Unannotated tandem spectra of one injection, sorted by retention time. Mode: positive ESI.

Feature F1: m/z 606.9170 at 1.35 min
Ion m/z   Relative
===================
69.0867   943
136.0614  9999
155.1017  886
164.0569  2600
199.0754  957
235.9730  972
287.1726  829
292.1049  900
314.1679  914
329.8482  1043
348.1894  857
348.8559  1557
350.0465  914
350.8987  957
355.1863  1357
366.9137  1100
384.9261  972
395.8443  886
407.8565  1315
407.9062  972
426.9905  843
437.7687  886
475.8764  1071
491.7186  857
519.2639  957
560.9120  1756
561.9180  1114
563.1444  886

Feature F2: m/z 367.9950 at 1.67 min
Ion m/z   Relative
===================
124.9884  1473
135.0895  1326
136.0581  1197
145.0170  3369
153.9751  1215
163.0308  2837
163.0538  1215
175.0150  1215
189.0433  5746
199.1766  1160
207.0532  5102
208.0587  1804
230.8833  1418
233.0673  6093
234.0705  2007
251.0764  3039
252.8229  1197
259.0855  2430
261.9367  1362
265.8309  1418
277.0437  1289
277.0944  9999
278.0974  1676
321.1183  8876
321.2109  1362
322.1279  2302
323.2776  1400
350.9511  1197

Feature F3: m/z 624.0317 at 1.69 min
Ion m/z   Relative
===================
477.9871  465
540.0052  1185
622.0287  9999

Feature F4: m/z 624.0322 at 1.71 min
Ion m/z   Relative
===================
477.9883  463
540.0046  1186
558.0137  408
622.0283  9999

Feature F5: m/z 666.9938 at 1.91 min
Ion m/z   Relative
===================
477.9836  1194
540.0049  975
558.0240  443
622.0259  9999
623.0302  1991
624.0233  476

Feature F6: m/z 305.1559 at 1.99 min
Ion m/z   Relative
===================
121.0990  970
122.9522  939
127.8873  833
136.0603  803
147.0014  818
151.0318  1439
164.8762  1000
168.1311  848
174.8678  818
177.0431  773
185.0369  1788
186.9916  864
194.8658  848
204.8666  757
208.8864  1106
212.8611  1015
215.0388  970
216.0603  879
221.1471  757
223.9379  788
230.8775  879
249.8700  1000
265.1281  909
267.8753  1106
278.8730  833
281.8852  879
282.9341  788
305.1560  9999

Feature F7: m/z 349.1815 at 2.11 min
Ion m/z   Relative
===================
120.0818  539
129.9797  420
132.9700  476
136.0597  1158
145.0175  428
160.1152  555
160.8177  444
170.9107  484
180.8883  508
188.9839  444
201.0211  420
211.1102  547
213.0642  516
213.1251  460
220.9171  484
233.0721  500
238.8706  420
264.9662  476
265.9476  555
273.8601  547
287.9549  468
301.0981  428
312.8378  484
330.8555  428
334.2884  452
341.2330  500
345.8309  532
349.1809  9999

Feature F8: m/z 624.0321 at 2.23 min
Ion m/z   Relative
===================
477.9878  453
540.0039  1211
622.0284  9999

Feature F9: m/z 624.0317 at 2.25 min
Ion m/z   Relative
===================
477.9878  484
540.0042  1050
622.0287  9999

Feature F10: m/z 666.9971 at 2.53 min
Ion m/z   Relative
===================
218.1369  467
239.0797  406
240.0827  454
291.9253  420
331.0075  467
351.9573  616
393.9662  935
413.9877  420
415.9646  521
434.1790  420
477.9877  603
498.3886  413
540.0056  1822
540.1019  535
558.0115  521
559.0192  576
582.0278  515
602.0164  474
621.7035  427
622.0266  9999
623.0325  2147
624.0238  508

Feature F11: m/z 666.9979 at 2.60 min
Ion m/z   Relative
===================
173.0954  559
207.9537  452
223.1029  485
240.2089  657
290.9318  526
315.0320  493
375.4424  559
393.9707  452
409.8193  460
433.3798  518
455.9967  493
476.5252  509
477.2849  485
478.0038  748
499.9949  485
523.1489  690
539.9994  1011
542.5297  468
557.9210  509
558.0129  649
563.0081  624
586.7656  485
590.6627  501
622.0266  9999
622.1107  814
623.0255  1684
624.0369  1101
649.4949  616

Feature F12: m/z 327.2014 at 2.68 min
Ion m/z   Relative
===================
45.9920   1053
104.0287  1087
119.9598  1103
127.0861  1103
129.1004  1872
133.0862  9999
133.1099  1305
134.0840  1053
136.0740  1805
172.9202  1053
177.1121  4414
186.1038  1003
187.1629  1037
188.0614  1120
190.8714  1087
192.0651  1187
195.0685  1388
196.0804  970
210.8763  986
218.8685  1053
229.9448  970
232.8719  1221
240.0580  1137
250.8828  1153
253.0473  1103
253.1612  986
275.0193  1237
301.3259  970

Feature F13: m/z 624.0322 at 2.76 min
Ion m/z   Relative
===================
477.9878  582
540.0049  1260
558.0143  439
622.0289  9999

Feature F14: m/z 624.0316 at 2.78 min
Ion m/z   Relative
===================
477.9877  483
540.0040  1158
622.0291  9999

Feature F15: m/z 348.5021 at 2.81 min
Ion m/z   Relative
===================
92.9772   6000
103.0558  7475
107.0530  9579
110.0671  7050
112.0859  6738
126.9875  6528
132.1026  6840
135.0271  7260
136.0621  9999
139.9894  7157
155.0845  7157
160.0950  7685
179.0589  6313
183.1194  6210
213.0832  6103
215.1525  7787
219.0890  6420
228.0587  7787
237.1318  7577
243.0670  6738
248.9846  7997
251.8282  7157
267.8863  6103
268.9382  7157
277.8548  6420
297.8851  7157
301.7814  6948
311.9629  6210

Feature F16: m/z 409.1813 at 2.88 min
Ion m/z   Relative
===================
103.0569  1418
112.0501  1179
120.0808  2102
131.9633  1811
132.9700  1179
136.0729  1282
139.0948  1247
160.0799  2033
166.0606  1265
167.0143  1196
171.0849  1333
173.9988  1162
176.9769  2016
181.0567  1128
210.1619  1282
210.9946  1265
223.0761  1282
224.8223  1094
233.8982  1213
270.9664  1213
283.1550  1333
291.8741  1094
309.9487  1196
311.1208  1145
316.0417  1179
321.0903  1213
362.1887  1367
409.1809  9999

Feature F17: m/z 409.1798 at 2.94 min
Ion m/z   Relative
===================
112.0842  956
130.0816  1056
131.0720  1084
134.9693  1483
136.0613  1526
142.0478  927
148.9601  884
152.9802  898
168.0796  1027
187.0895  956
212.0672  884
216.0983  870
219.1185  913
230.9467  998
241.1160  1911
246.0950  956
250.9017  1027
272.1719  913
273.9325  956
294.1267  1084
326.9046  898
327.1958  870
359.1310  984
376.2363  927
383.2007  1170
384.2209  956
406.7110  1012
409.1820  9999

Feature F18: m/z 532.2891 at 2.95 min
Ion m/z   Relative
===================
113.0751  1152
120.0796  1266
136.0719  2257
158.0921  4609
166.1165  2062
175.1196  2744
185.1250  1802
204.1374  1023
227.0992  1088
228.1278  1023
229.1295  3928
230.1245  1363
254.0538  1136
254.1489  1055
276.1016  1055
287.1425  3491
294.8976  1104
336.1573  2597
339.7255  1055
342.2059  1737
372.2256  1071
379.2072  1493
384.2014  1169
394.2090  1510
415.2297  1120
517.2551  1185
525.2333  1218
532.2891  9999

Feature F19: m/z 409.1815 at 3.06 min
Ion m/z   Relative
===================
110.0706  379
120.0784  773
121.0662  327
129.0990  446
140.0695  299
149.0232  355
152.0645  346
164.0529  299
169.1328  502
175.1176  313
194.0953  346
196.9944  360
197.0363  303
208.1510  370
213.0701  303
242.1414  332
243.0319  365
251.0803  398
255.9267  337
266.1649  322
284.9843  318
294.1779  332
311.1816  346
323.0561  427
339.2166  327
341.2425  341
407.1913  441
409.1806  9999

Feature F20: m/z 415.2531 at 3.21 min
Ion m/z   Relative
===================
51.9441   809
89.0617   908
129.1005  1772
133.0855  9999
136.0741  1539
137.0627  809
147.1103  1074
155.0818  3178
155.1217  1351
160.0699  831
177.1110  2425
192.1046  1583
193.0963  853
199.1043  2336
209.1106  809
221.1329  1450
224.1029  2203
227.1017  1794
228.1284  809
238.1278  952
239.1595  919
242.1089  1428
261.1202  1450
276.0752  964
318.1355  908
337.1934  1152
367.0359  864
378.1396  831

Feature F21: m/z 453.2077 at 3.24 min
Ion m/z   Relative
===================
116.0730  428
129.1031  1503
155.1142  435
158.0318  488
171.1109  876
175.1202  527
195.1040  428
196.0776  468
199.1064  455
201.0577  455
202.9789  573
219.9579  514
228.0408  494
237.1062  481
240.0302  435
240.1429  652
269.9269  442
278.0305  435
288.8528  442
318.8503  488
323.2246  442
328.9852  435
350.0356  494
361.9997  448
375.2422  428
402.7959  442
420.2594  442
453.2094  9999

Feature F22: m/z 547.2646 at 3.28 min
Ion m/z   Relative
===================
110.0731  5966
120.0684  2175
127.0880  2069
129.1023  9999
130.1041  2202
132.1004  2015
133.0864  2812
136.0743  2998
155.0808  3049
159.1133  1990
183.1499  4482
184.0621  2467
199.1083  9921
204.0680  4296
210.1606  3103
227.1016  7162
230.1467  4138
235.0879  3235
260.0357  2228
318.0984  2148
394.6831  2254
400.1991  2121
406.1140  2228
454.2665  3423
464.6978  2096
481.7162  2202
520.5925  2175
527.2484  2096

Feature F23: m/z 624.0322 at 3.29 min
Ion m/z   Relative
===================
477.9886  513
540.0038  1188
622.0285  9999

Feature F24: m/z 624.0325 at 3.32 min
Ion m/z   Relative
===================
477.9883  438
540.0043  1286
622.0285  9999

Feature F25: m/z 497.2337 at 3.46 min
Ion m/z   Relative
===================
110.0710  1227
129.1031  1708
156.0119  1073
158.0944  618
172.0822  496
196.1083  512
199.1044  854
211.1449  788
215.1293  512
226.0849  594
248.9127  536
253.0885  536
258.0937  561
259.0942  732
261.8853  545
269.1340  585
304.1482  545
314.9510  585
322.9637  634
342.1849  496
354.2097  837
401.0187  536
402.9078  529
427.9596  520
464.1148  529
486.2730  642
495.7253  536
497.2326  9999

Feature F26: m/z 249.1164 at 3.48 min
Ion m/z   Relative
===================
59.0179   1141
70.0800   989
96.0342   1126
100.9897  1263
113.0350  1126
115.0388  1857
126.0432  1918
133.0273  1035
139.0524  4323
140.0130  1111
143.0025  1355
145.0169  9999
146.0222  1005
148.0842  1263
152.0596  2512
158.0554  1081
161.0635  4475
163.0272  5190
181.0370  1233
183.0755  3972
189.0432  6147
205.0887  2207
207.0546  3972
227.1022  2663
228.1039  1005
229.0987  1066
233.0713  4719
249.1142  3911

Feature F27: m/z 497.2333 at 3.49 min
Ion m/z   Relative
===================
110.0692  571
111.0739  290
115.0857  286
131.1199  290
136.0741  443
156.0105  785
158.8801  298
175.1228  333
181.0702  298
199.1110  311
210.1438  290
219.9020  294
246.1636  345
250.0021  298
265.1379  303
283.1249  294
322.9597  345
324.9574  337
340.9671  584
347.1891  473
352.2147  320
358.9936  490
364.1512  290
377.0002  537
380.0555  354
438.9886  311
495.2827  307
497.2334  9999

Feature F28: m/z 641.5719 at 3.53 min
Ion m/z   Relative
===================
115.0866  2036
120.0630  1505
129.1024  9999
155.0802  1750
156.0118  2088
198.1250  3359
199.1077  2932
210.1621  1427
216.1335  6367
217.1336  1958
226.1172  4111
227.0988  1738
228.1031  2296
230.1487  2075
256.1630  2477
297.1917  1816
315.2019  5576
352.1634  1505
370.1729  1854
429.2797  1647
439.2454  1621
481.2513  1570
482.2820  1427
498.2713  2036
567.3297  1854
593.3272  1452
611.3566  2671
619.9603  2619

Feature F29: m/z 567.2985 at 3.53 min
Ion m/z   Relative
===================
108.0444  1049
129.1030  705
155.0818  532
156.0109  9999
157.0130  1227
285.0204  8461
286.0231  952
287.0163  1225

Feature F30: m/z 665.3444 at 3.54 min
Ion m/z   Relative
===================
129.1012  6806
136.0749  2673
155.0819  2673
199.1097  2326
211.1468  2651
226.1209  2282
227.0980  4065
228.1036  2890
230.1524  2304
250.1113  2544
268.1310  3261
287.0181  3066
295.1778  2522
298.1367  2217
312.1568  2217
340.1883  3066
408.7372  2761
409.2354  2890
427.1648  2956
468.1857  2673
476.7842  2196
477.9847  2304
485.2686  2478
485.7676  3696
486.1985  2435
520.2707  3000
622.0331  9999
623.0236  2827

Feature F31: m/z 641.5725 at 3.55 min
Ion m/z   Relative
===================
115.0854  1252
129.1023  9999
172.0732  1041
183.1535  1049
198.1249  1288
199.1076  4426
200.1113  1313
212.1392  1278
216.1354  5659
217.1344  1482
226.1195  3430
227.1027  4824
230.1492  1869
256.1665  2697
269.1205  1455
287.2050  1428
297.1889  2883
315.2015  5751
316.2074  1357
326.1545  2010
327.1625  1605
343.1563  1067
396.2354  1049
409.1190  1745
494.2252  1472
498.2634  2363
540.3119  1543
593.3395  1393

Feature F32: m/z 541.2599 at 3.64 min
Ion m/z   Relative
===================
104.0551  1420
117.9955  788
119.8924  1019
120.0809  1942
121.0838  874
129.1020  2815
131.0848  752
134.0473  788
137.9838  777
148.1099  1299
155.0806  1577
165.1087  1250
167.0810  788
201.1240  934
209.1481  874
226.1298  801
243.1354  1432
275.1909  886
295.1573  898
316.1304  788
335.2560  813
360.9795  801
396.1969  813
456.2688  813
477.2983  910
538.1175  777
539.2617  1116
541.2625  9999

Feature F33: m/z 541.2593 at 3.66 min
Ion m/z   Relative
===================
110.0713  398
112.0755  393
113.0773  415
129.1037  1366
147.1156  438
173.0913  421
181.1023  637
182.0961  404
199.1067  586
209.1046  507
214.1126  381
224.0987  404
226.1142  472
227.1044  552
238.1145  455
240.0303  393
244.1220  512
270.1502  387
276.1545  387
308.1810  387
313.8336  393
372.2410  455
390.1624  575
422.0667  421
422.1866  575
484.7881  398
515.2770  404
541.2607  9999

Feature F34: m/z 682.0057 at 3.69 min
Ion m/z   Relative
===================
110.0713  1594
115.0857  1334
129.1010  3230
130.0674  1261
158.0619  630
158.0906  1064
159.0917  9999
160.0963  1224
170.0602  784
175.1198  1165
186.1226  1621
187.0852  1472
210.1023  673
227.0963  694
230.1259  630
261.1363  635
266.1240  683
304.1668  673
310.6653  667
314.1689  646
354.7034  1064
386.1860  699
413.2487  731
417.7285  641
488.2776  969
522.3112  651
617.3265  651
622.0266  932

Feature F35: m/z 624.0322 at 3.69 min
Ion m/z   Relative
===================
477.9873  492
540.0046  1030
558.0148  425
622.0290  9999

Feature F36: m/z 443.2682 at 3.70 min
Ion m/z   Relative
===================
101.0686  2425
110.0758  2849
129.1022  8398
130.0841  3925
140.0712  9999
143.1178  5473
147.1124  3525
155.1161  2425
165.0806  2049
168.0769  2275
171.1126  3000
173.1272  3725
184.1057  5873
185.0946  4799
194.0930  2824
211.1391  2350
212.1017  3650
228.1347  5200
242.1833  4199
254.1569  2099
262.1337  4675
281.1949  2700
294.1519  2275
311.1685  6650
327.1988  3549
364.1967  2375
414.2289  2549
432.2383  3174

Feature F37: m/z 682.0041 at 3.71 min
Ion m/z   Relative
===================
110.0713  3271
129.1015  5512
130.0646  2695
136.0872  2165
159.0917  9999
160.0941  2912
175.1207  3427
183.1505  1589
186.1219  1589
198.1231  1822
199.1071  1433
212.1068  3349
216.1287  1806
226.1212  1604
227.1024  2741
258.1075  2695
315.1965  1573
317.1315  1542
337.2007  1557
355.1719  1714
377.1481  1806
386.1756  1463
404.2191  1542
413.2498  1947
478.1715  1557
488.2832  1979
651.8021  1526
682.0123  1822

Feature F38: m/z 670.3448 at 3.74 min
Ion m/z   Relative
===================
129.1019  7216
155.0807  4582
173.0753  3154
199.1084  5678
200.1112  3357
201.0706  3728
211.1403  3376
226.1152  4138
227.1000  9999
228.1047  2800
248.1573  2968
254.1500  3376
259.1248  3488
268.1281  3969
272.1615  2763
312.1516  5659
323.1696  4174
340.1833  4768
385.1542  2912
415.7310  3025
416.2355  3117
438.2383  3803
444.2412  5454
468.1870  2912
492.7675  7363
493.2725  4248
622.0288  7792
623.0304  3581

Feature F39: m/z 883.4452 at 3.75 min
Ion m/z   Relative
===================
115.0921  2854
129.1014  3952
138.0559  2391
141.1042  2756
183.1481  6319
209.0905  2537
211.1404  8244
227.1014  8731
275.1684  3413
312.1491  2415
325.1460  2391
340.1861  9999
427.1663  2586
466.2272  2513
468.1904  2708
489.2548  2779
540.2443  2391
586.2985  3121
613.3176  3780
622.0336  2366
640.5895  2391
644.0203  2391
713.3580  3488
713.8604  2439
740.3858  6514
741.4312  3000
826.8975  3390
883.4460  8757

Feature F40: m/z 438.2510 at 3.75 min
Ion m/z   Relative
===================
110.0718  6650
129.1019  5815
130.1045  3054
136.0773  1695
143.1189  4240
157.0969  3769
158.0929  2759
166.0591  1749
171.1112  2005
171.1488  9999
172.1528  1830
181.1069  3567
183.1102  2705
186.0866  6713
192.0762  3081
199.1440  2517
200.1345  2396
209.1043  3796
228.1339  4157
248.1492  1803
257.1246  3850
266.1590  5746
271.1727  1925
282.1429  2314
299.1703  2046
310.1746  4589
322.1876  3081
337.1969  2059

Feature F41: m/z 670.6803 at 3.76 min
Ion m/z   Relative
===================
127.0853  4038
129.1027  9560
155.0813  7421
169.0980  3559
173.0739  4594
183.1471  3798
201.0670  6186
211.1444  6508
227.1025  7382
248.1604  3120
254.1483  4370
268.1285  3850
312.1528  3559
324.1573  3996
340.1861  5790
341.1842  3332
385.1541  3320
415.7315  6772
416.2313  4011
427.1655  3945
453.7241  3281
492.7651  9999
493.2739  5473
493.7703  2895
512.2297  2961
540.2443  2895
567.2579  3386
622.0267  3664

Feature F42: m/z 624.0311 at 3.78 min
Ion m/z   Relative
===================
477.9873  441
540.0042  1136
622.0286  9999

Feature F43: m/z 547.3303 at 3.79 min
Ion m/z   Relative
===================
102.0526  1742
116.0730  1506
117.0689  1878
120.0776  2132
127.0884  2778
129.1029  3308
131.0721  1996
133.0855  9999
144.0879  1605
158.0894  1878
170.0942  1625
177.1127  4108
200.1436  3503
214.0909  1937
215.1152  1625
216.1130  1839
221.1383  3308
226.1259  2054
244.1231  1506
283.1763  2387
301.1535  1820
324.1647  1781
357.9494  1545
396.1996  2171
439.1844  1898
478.2454  1703
504.9378  1625
526.2973  1839

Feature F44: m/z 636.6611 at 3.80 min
Ion m/z   Relative
===================
116.0700  2861
129.1011  9999
155.0832  3569
156.0838  2988
171.1136  3037
185.0927  3620
198.1198  3620
199.1046  3239
201.0693  3950
201.1198  3266
224.1714  2632
226.1196  2734
227.1022  9848
252.1340  2834
268.1284  6000
295.1810  3315
312.1569  3545
323.1716  4987
367.1375  2988
378.1953  4277
433.2265  3418
467.2229  2834
468.1817  2759
468.2818  2912
469.2065  3469
567.2705  2988
601.3138  2937
609.2825  2759

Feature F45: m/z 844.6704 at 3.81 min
Ion m/z   Relative
===================
101.0722  1996
115.0859  2407
129.1013  9867
155.0833  3899
169.1354  2090
183.1485  1903
198.1211  2536
199.1057  3413
209.0935  2126
216.1349  6362
217.1363  2257
226.1160  4348
227.1035  2724
230.1508  1623
256.1620  4570
257.1659  2575
297.1869  5781
298.1896  2313
315.2020  9999
325.2751  1660
359.1322  1660
481.2419  2070
498.2707  3432
499.2817  1847
575.8255  2257
593.3412  1940
611.3489  2837
723.3772  2351

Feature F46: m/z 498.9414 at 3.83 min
Ion m/z   Relative
===================
110.0716  3447
129.1009  2607
132.1019  1774
136.0773  1084
157.1335  952
166.0611  5268
167.1168  1554
180.1107  1384
199.1067  1522
203.1384  1454
209.1379  2968
220.1089  1316
221.1066  1153
223.1561  1466
227.1014  1998
237.1341  9999
238.1357  1147
240.1347  1296
251.1485  1284
290.1574  1003
350.2163  2668
351.2233  1278
352.1976  1304
356.1463  1272
380.1896  1284
433.2550  1059
451.2630  2112
452.2684  1147

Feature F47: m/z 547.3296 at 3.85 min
Ion m/z   Relative
===================
110.0707  1875
120.0804  3225
129.1026  9999
130.0885  1572
133.0848  2398
147.1124  2157
152.1504  1653
159.0769  3750
167.0804  2318
171.0737  1915
177.1096  1835
184.1068  2016
187.0732  2680
189.0851  1653
197.1267  1875
200.1357  3064
207.1115  4152
210.1254  1693
226.1189  2318
227.1051  1593
231.0918  1976
244.1242  1794
293.1662  1936
314.1542  1754
327.2164  2157
383.1595  1936
420.2126  1593
436.2276  2116

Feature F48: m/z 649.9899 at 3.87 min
Ion m/z   Relative
===================
120.0809  2597
129.1025  4355
156.0774  9999
171.1090  2068
181.0966  3017
182.1014  2115
195.1120  2425
198.1229  3032
199.1091  4480
209.0915  6142
212.1403  2986
226.1175  2861
231.1480  2333
258.1107  2099
259.0865  2986
282.1412  2411
297.1584  2364
355.1568  2705
356.1362  6782
357.1382  2395
429.2415  2146
452.2130  4882
453.2141  2925
457.2166  2534
485.1793  2162
539.2733  2146
557.2936  2580
565.2950  2053

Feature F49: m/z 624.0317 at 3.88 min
Ion m/z   Relative
===================
477.9874  458
540.0042  1111
622.0287  9999

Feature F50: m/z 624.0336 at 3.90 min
Ion m/z   Relative
===================
477.9891  503
540.0046  1355
558.0146  429
622.0288  9999

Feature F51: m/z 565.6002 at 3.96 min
Ion m/z   Relative
===================
120.0818  2690
128.1055  1857
129.1023  9999
130.0488  2380
151.1100  2405
155.0802  2190
156.0763  2549
167.1172  1761
170.0620  2380
171.0745  2167
185.0892  2285
199.1073  4499
203.0838  2262
213.0892  3025
215.1438  2309
219.1167  1761
226.1203  2024
227.0063  1786
227.1030  2761
231.0615  1809
242.1104  2214
244.1295  1904
262.1362  1761
299.1903  1904
415.1811  1976
528.7972  1786
541.3128  2047
544.6107  1857

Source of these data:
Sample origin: Homo sapiens
Acquired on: maXis
This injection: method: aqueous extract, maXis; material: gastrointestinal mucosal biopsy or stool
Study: Human dataset
MassIVE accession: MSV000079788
